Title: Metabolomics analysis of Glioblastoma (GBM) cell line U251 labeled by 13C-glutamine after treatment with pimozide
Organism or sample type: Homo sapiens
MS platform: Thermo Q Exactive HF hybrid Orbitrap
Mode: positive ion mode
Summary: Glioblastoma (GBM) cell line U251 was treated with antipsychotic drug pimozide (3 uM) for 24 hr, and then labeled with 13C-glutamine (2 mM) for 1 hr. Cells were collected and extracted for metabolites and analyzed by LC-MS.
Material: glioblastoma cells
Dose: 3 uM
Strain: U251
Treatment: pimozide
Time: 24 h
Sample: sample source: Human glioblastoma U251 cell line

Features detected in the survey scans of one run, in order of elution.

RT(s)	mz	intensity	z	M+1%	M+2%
1324	338.341	2.1e5	-	-	-
1325	680.477	2.2e5	-	-	-
1325	610.181	2.2e5	-	-	-
1327	123.964	1.4e6	-	-	-
1327	316.847	2.1e5	-	-	-
1327	308.954	1.4e6	-	-	-
1327	82.945	1.2e6	-	-	-
1327	123.080	1.2e6	-	-	-
1327	138.091	1.1e6	-	-	-
1327	162.907	1.1e6	-	-	-
1327	284.910	1.1e6	-	-	-
1327	488.872	1.0e6	-	-	-
1327	202.180	9.9e5	-	-	-
1327	107.967	9.2e5	-	-	-
1327	243.941	8.4e5	-	-	-
1327	230.938	8.3e5	-	-	-
1327	154.122	7.6e5	-	-	-
1327	113.071	7.5e5	-	-	-
1327	265.112	7.3e5	-	-	-
1327	252.876	6.8e5	-	-	-
1327	317.901	6.5e5	-	-	-
1327	147.053	6.4e5	-	-	-
1327	434.900	6.4e5	-	-	-
1327	277.910	6.0e5	-	-	-
1327	139.050	5.7e5	-	-	-
1327	121.040	5.7e5	-	-	-
1327	320.863	5.7e5	-	-	-
1327	120.102	4.9e5	-	-	-
1327	110.096	4.9e5	-	-	-
1327	187.144	4.7e5	-	-	-
1327	138.128	4.6e5	-	-	-
1327	174.149	4.5e5	-	-	-
1327	88.112	4.4e5	-	-	-
1327	305.156	4.2e5	-	-	-
1327	123.091	4.0e5	-	-	-
1327	291.925	3.6e5	-	-	-
1327	192.138	3.3e5	-	-	-
1327	286.906	3.2e5	-	-	-
1327	60.081	3.0e5	-	-	-
1327	379.917	2.9e5	-	-	-
1327	311.928	2.9e5	-	-	-
1327	170.117	2.8e5	-	-	-
1327	86.096	2.7e5	-	-	-
1327	184.169	2.4e5	-	-	-
1327	250.093	2.3e5	-	-	-
1327	94.065	2.2e5	-	-	-
1327	437.192	2.0e5	-	-	-
1327	216.099	1.9e5	-	-	-
1327	152.107	1.9e5	-	-	-
1327	349.182	1.9e5	-	-	-
1327	97.076	1.9e5	-	-	-
1327	113.107	1.9e5	-	-	-
1327	152.070	1.8e5	-	-	-
1327	230.140	1.7e5	-	-	-
1327	137.059	1.7e5	-	-	-
1327	168.138	1.7e5	-	-	-
1327	128.107	1.7e5	-	-	-
1327	172.980	1.4e6	-	-	-
1327	261.130	1.2e6	-	-	-
1327	213.146	1.0e6	-	-	-
1327	222.112	9.4e5	-	-	-
1327	456.884	8.5e5	-	-	-
1327	512.916	8.4e5	-	-	-
1327	100.112	7.8e5	-	-	-
1327	249.915	7.4e5	-	-	-
1327	442.869	6.9e5	-	-	-
1327	131.962	4.7e5	-	-	-
1327	524.873	4.2e5	-	-	-
1327	242.925	4.1e5	-	-	-
1327	88.050	3.9e5	-	-	-
1327	296.865	3.9e5	-	-	-
1327	331.917	3.7e5	-	-	-
1327	87.055	3.6e5	-	-	-
1327	83.060	3.5e5	-	-	-
1327	132.077	3.4e5	-	-	-
1327	165.113	3.2e5	-	-	-
1327	310.882	3.2e5	-	-	-
1327	88.076	2.9e5	-	-	-
1327	312.877	2.8e5	-	-	-
1327	378.869	2.5e5	-	-	-
1327	444.864	2.3e5	-	-	-
1327	157.170	2.2e5	-	-	-
1327	133.960	2.1e5	-	-	-
1327	132.102	2.0e5	-	-	-
1327	364.852	1.9e5	-	-	-
1327	254.918	1.3e6	-	-	-
1327	388.897	1.3e6	1	31	32
1327	84.081	1.3e6	-	-	-
1327	160.598	1.1e6	2	22	-
1327	374.881	1.0e6	-	-	-
1327	308.890	9.4e5	-	-	-
1327	334.927	8.3e5	-	-	-
1327	268.934	6.8e5	-	-	-
1327	240.903	6.7e5	-	-	-
1327	92.037	6.2e5	-	-	-
1327	211.946	5.7e5	-	-	-
1327	402.913	5.1e5	-	-	-
1327	151.096	2.7e5	-	-	-
1327	280.954	2.5e5	-	-	-
1327	256.915	2.3e5	-	-	-
